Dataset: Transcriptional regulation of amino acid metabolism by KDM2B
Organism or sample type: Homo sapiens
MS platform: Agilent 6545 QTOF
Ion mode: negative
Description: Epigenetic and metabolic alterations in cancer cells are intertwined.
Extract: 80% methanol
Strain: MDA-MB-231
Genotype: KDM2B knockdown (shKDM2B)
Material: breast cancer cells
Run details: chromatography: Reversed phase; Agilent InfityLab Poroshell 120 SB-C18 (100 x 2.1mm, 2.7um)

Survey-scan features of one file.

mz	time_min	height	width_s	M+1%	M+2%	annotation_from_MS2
219.562	6.33	7.9e5	4	23	-
440.133	6.34	3.4e6	4	20	3
263.140	6.39	8.4e5	4	16	1
232.119	6.42	5.6e5	4	-	-
121.028	6.49	7.0e5	6	8	-
192.066	6.69	4.3e6	4	10	-
243.171	6.73	5.6e5	4	12	-
187.006	6.77	6.7e5	6	-	-
159.065	6.78	5.9e5	5	8	-
327.135	6.80	1.7e6	4	20	2
455.098	6.97	7.6e5	4	18	3	flavin mononucleotide, C17H21N4O9P [M-H]-
243.171	7.13	1.1e6	4	12	-
165.018	7.15	7.2e5	4	9	-
238.072	7.25	3.8e5	24	-	-
168.988	7.29	1.7e6	9	3	-
212.978	7.29	1.2e6	9	5	-	C4HF7O2 [M-H]-
204.017	7.78	3.7e5	88	-	-
289.102	7.79	1.2e7	5	17	5
333.092	7.79	1.1e7	5	18	4
369.069	7.79	1.0e6	5	19	34
667.190	7.79	8.3e5	3	37	11
355.073	7.79	4.3e5	5	16	-
405.251	7.81	2.4e6	4	22	3
277.156	7.90	1.8e6	4	15	1
392.166	8.01	3.7e5	4	20	3
277.156	8.03	3.7e5	4	15	2
209.045	8.06	1.6e6	4	11	-
138.018	8.21	3.8e5	6	7	-
202.108	8.46	7.6e5	5	-	-
173.081	8.47	1.6e6	6	8	-
357.215	8.53	6.0e5	4	18	-	C16H29N4O5-
171.065	8.67	2.3e6	5	9	-
371.230	8.71	6.8e5	4	18	-	C17H31N4O5-
236.093	8.72	3.9e5	4	-	-
759.182	8.73	4.4e5	5	34	17
333.092	8.82	1.2e6	5	17	-
121.028	8.92	1.2e6	5	7	-
137.023	9.00	4.0e5	6	-	-
379.097	9.07	4.3e5	5	17	-	C17H19N2O6S-
442.267	9.16	4.2e5	4	20	4
144.065	9.22	6.2e5	5	-	-
379.097	9.24	2.4e6	6	19	4	C17H19N2O6S-
759.182	9.28	8.3e5	5	34	19
640.177	9.33	5.1e5	9	31	10
513.156	9.38	4.2e5	6	27	-
343.139	9.40	9.1e5	4	17	-
307.113	9.54	2.1e7	5	16	5
351.102	9.54	3.3e6	4	17	-
229.134	9.54	9.2e5	5	16	-
343.089	9.54	5.2e5	5	18	34
379.097	9.58	6.4e5	7	20	-	C17H19N2O6S-
333.092	9.83	9.0e5	5	16	-
553.272	9.89	5.6e5	4	25	5
187.097	9.96	5.1e6	6	10	-
421.037	10.08	5.5e5	5	21	7
353.049	10.08	3.1e7	5	22	4
171.101	10.14	5.5e5	7	10	-
454.112	10.15	1.5e7	5	22	8
476.093	10.15	4.1e5	5	22	9
194.045	10.23	4.5e5	4	-	-
454.112	10.45	9.5e5	5	18	7
298.943	10.55	2.0e6	5	4	-
174.955	10.68	7.9e5	656	-	-
214.144	10.77	5.5e5	4	13	-
454.112	10.78	1.1e6	5	21	8
365.118	10.83	6.3e5	4	18	4
264.992	10.84	6.1e5	33	6	-
308.998	10.84	4.2e5	107	-	-
454.112	10.94	2.9e7	5	22	7
333.092	10.94	4.4e5	5	19	-
476.093	10.94	7.5e5	5	23	9
296.998	10.96	3.8e5	22	9	-
201.113	11.06	6.7e5	5	12	-
265.108	11.08	4.9e5	6	15	-
365.118	11.09	1.5e6	5	18	4
201.113	11.23	2.0e6	5	11	-	Sebacic acid, C10H18O4 [M-H]-
96.968	11.27	4.0e5	5	-	-
723.429	11.34	1.3e6	4	34	9
365.118	11.38	7.8e5	5	19	-
341.004	11.46	4.4e5	126	-	-
373.011	11.53	4.2e5	161	-	-
96.968	11.54	4.0e5	19	-	-
291.007	11.81	4.3e5	39	-	-
228.160	11.90	3.7e6	4	13	1
418.234	11.94	4.4e5	5	25	3
221.025	11.98	4.9e5	136	-	-
259.001	11.99	3.6e5	17	-	-
256.985	12.01	6.0e5	11	7	-
259.155	12.14	4.0e5	5	11	-
173.117	12.18	5.8e5	5	-	-
362.173	12.27	4.4e5	4	18	2
249.113	12.33	5.1e5	2	15	-
215.128	12.36	1.8e6	5	-	-
96.959	12.37	3.7e5	4	-	-
401.088	12.40	4.9e5	4	21	-
357.062	12.52	6.4e5	5	22	-
514.285	12.54	1.3e6	5	27	3
314.989	12.54	6.8e5	8	7	-
251.128	12.57	6.8e5	4	15	-	C14H19O4-
96.968	12.57	3.8e5	47	-	-
193.086	12.59	1.3e6	5	11	-
274.976	12.62	3.8e5	4	-	-
881.526	12.64	9.8e5	4	47	13
251.092	12.67	1.1e6	5	11	-
207.102	12.67	1.0e6	7	13	-
253.145	12.76	8.5e5	4	14	-
242.176	12.88	3.9e7	5	14	1
310.164	12.88	9.2e5	5	16	-
391.001	12.88	3.8e5	99	-	-
278.153	12.89	1.1e6	5	13	30
881.526	12.92	2.1e6	5	46	14
871.496	12.93	3.9e5	5	47	38
785.475	13.18	4.5e5	3	57	38
420.252	13.19	3.5e7	5	25	4
374.246	13.19	6.9e6	5	21	2
410.222	13.19	3.2e6	5	22	29
229.144	13.32	2.4e6	4	14	-
239.128	13.51	4.7e5	5	12	-
309.171	13.66	1.3e6	4	18	2
293.176	13.68	1.3e6	4	20	2
256.192	13.75	4.5e5	4	15	-
375.053	13.77	1.7e6	4	14	-
329.047	13.77	5.6e5	4	19	20
315.182	13.82	8.0e5	4	20	2
293.176	13.82	7.9e5	4	18	-
224.093	13.86	7.0e5	4	13	-
194.082	13.96	1.1e6	4	9	-
243.160	14.14	3.0e6	4	16	-
405.099	14.23	1.0e6	4	24	4
514.285	14.28	7.9e5	6	32	3
285.126	14.37	6.3e5	7	17	-
270.207	14.50	9.2e5	4	14	-
349.072	14.58	1.4e7	5	22	3
395.077	14.58	1.4e6	4	25	-
179.009	14.72	4.6e5	4	9	-
266.104	14.78	4.9e5	5	12	-
327.164	14.84	3.8e5	6	20	-
257.176	14.87	8.7e5	4	14	-
481.131	14.87	4.8e5	5	33	7
365.067	14.93	5.1e5	5	24	-
347.093	14.94	1.2e6	4	23	-
387.287	14.98	7.4e5	4	21	4
277.181	15.12	1.1e6	4	19	2
233.155	15.17	4.1e5	4	16	-
425.104	15.19	2.3e7	4	28	5
277.050	15.21	6.1e5	181	-	-
277.192	15.29	1.0e7	4	16	1
323.198	15.29	1.8e6	4	18	2
234.186	15.29	1.1e6	4	16	-
313.169	15.29	9.6e5	4	17	33
275.166	15.31	1.0e6	4	17	-
221.155	15.48	2.4e6	4	16	1
271.192	15.49	8.4e5	4	17	-
423.124	15.53	9.8e5	4	28	-
469.094	15.58	4.6e5	6	29	6
363.088	15.64	7.1e5	4	24	-
305.187	15.69	1.8e6	4	19	2
501.136	15.69	7.9e5	5	34	7
190.928	15.80	6.1e5	305	4	-
235.170	15.86	3.7e5	4	15	-
250.145	15.95	5.8e5	4	-	-
269.213	16.00	1.1e6	5	16	-
285.207	16.04	5.8e5	4	18	-
271.228	16.16	1.1e6	7	19	2
175.020	16.16	4.1e5	12	-	-
276.161	16.21	4.0e5	3	21	-
265.148	16.25	8.8e6	7	12	4
269.213	16.32	4.1e5	5	15	-
174.955	16.34	3.7e5	5	-	-
243.196	16.40	5.6e5	4	15	-
271.228	16.45	4.1e5	4	21	-
175.020	16.49	3.9e5	58	-	-
269.213	16.50	6.6e5	4	16	-
297.153	16.57	1.5e6	17	17	-
271.228	16.59	4.6e5	4	18	-
269.213	16.74	7.7e5	4	18	-
377.200	16.75	5.5e5	4	23	4
271.228	16.77	4.4e5	4	17	-
309.174	16.83	8.4e5	8	15	-
257.212	16.91	6.5e5	4	18	-
297.243	16.97	8.2e5	7	-	-
500.278	16.98	3.7e5	4	29	-
279.164	17.00	4.2e5	8	14	5
299.259	17.02	6.7e5	9	18	-
269.213	17.02	1.3e6	4	16	-
353.201	17.13	4.1e5	7	18	5
311.169	17.31	3.0e6	20	18	-
271.228	17.37	2.6e6	4	18	2	C16H31O3-
540.332	17.54	6.8e5	5	27	6
566.346	17.54	3.8e5	5	32	8
271.228	17.66	1.1e6	4	17	2
297.243	17.66	4.7e5	4	22	-
293.179	17.77	1.9e6	9	14	4
285.244	17.79	4.1e5	3	18	-	C17H33O3-
297.243	17.91	8.1e5	4	21	-
535.387	18.00	1.8e6	69	36	-
581.528	18.00	5.1e5	23	41	10
325.185	18.05	2.4e6	24	19	4
457.372	18.05	8.2e5	50	-	-
549.401	18.14	5.7e5	66	-	-
